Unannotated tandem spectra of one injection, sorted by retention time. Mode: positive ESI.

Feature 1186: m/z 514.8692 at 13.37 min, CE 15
108.0795 69
124.0839 52
184.0711 42
271.1634 68
299.9243 36
332.7955 41
367.2998 42
382.7264 57
392.2214 50
412.7343 43
424.7885 100
455.1485 41
475.2800 38
497.7576 82

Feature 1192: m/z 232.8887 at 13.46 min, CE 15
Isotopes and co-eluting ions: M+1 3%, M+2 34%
108.1397 45
108.9624 34
118.9169 75
132.9019 55
132.9318 74
134.8928 100
136.8934 37
136.9321 50
150.9129 81
161.0034 42
172.0890 42
172.9158 47
175.9177 47
216.9037 76

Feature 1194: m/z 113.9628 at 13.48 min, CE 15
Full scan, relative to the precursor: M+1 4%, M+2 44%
100.7576 59
101.3647 46
101.6932 100
109.5296 37

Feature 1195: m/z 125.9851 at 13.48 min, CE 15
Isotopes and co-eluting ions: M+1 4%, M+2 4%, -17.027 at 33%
107.3538 100

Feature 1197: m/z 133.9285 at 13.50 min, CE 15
116.5078 100

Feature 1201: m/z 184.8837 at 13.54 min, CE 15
102.9046 40
102.9534 57
124.9003 29
129.1631 39
132.0650 44
143.9171 100
146.9864 33
158.1724 65
159.1037 35

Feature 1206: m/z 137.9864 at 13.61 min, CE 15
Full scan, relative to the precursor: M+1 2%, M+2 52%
100.9578 100
109.8532 33
110.0947 61
123.0222 61
127.9475 50
129.0963 78
131.0676 67
134.0246 33

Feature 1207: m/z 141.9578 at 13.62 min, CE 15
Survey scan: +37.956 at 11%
100.9584 7
103.9514 12
103.9569 8
133.0072 100

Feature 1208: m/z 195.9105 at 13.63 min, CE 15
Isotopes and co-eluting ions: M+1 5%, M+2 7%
108.9617 21
109.9586 29
113.9633 100
116.0074 24
116.9304 19
116.9568 17
116.9755 41
136.8952 16
143.9367 19
150.1150 98
156.9526 17
159.9916 22

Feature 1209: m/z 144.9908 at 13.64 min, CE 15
103.9553 53
118.0734 25
132.2824 100

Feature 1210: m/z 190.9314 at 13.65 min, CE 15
100.0103 54
100.9390 37
110.9645 88
110.9704 34
112.0251 34
116.9694 59
134.9383 68
148.9242 100
186.8810 37

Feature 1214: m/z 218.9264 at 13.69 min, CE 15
114.9353 88
115.9627 34
118.9201 100
128.0612 40
130.9122 58
136.9301 40
138.9580 72
141.9573 66
159.9676 60
178.0765 40
186.9591 38
194.9100 62
217.0212 66
217.0919 54

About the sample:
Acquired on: Waters SYNAPT G2-S
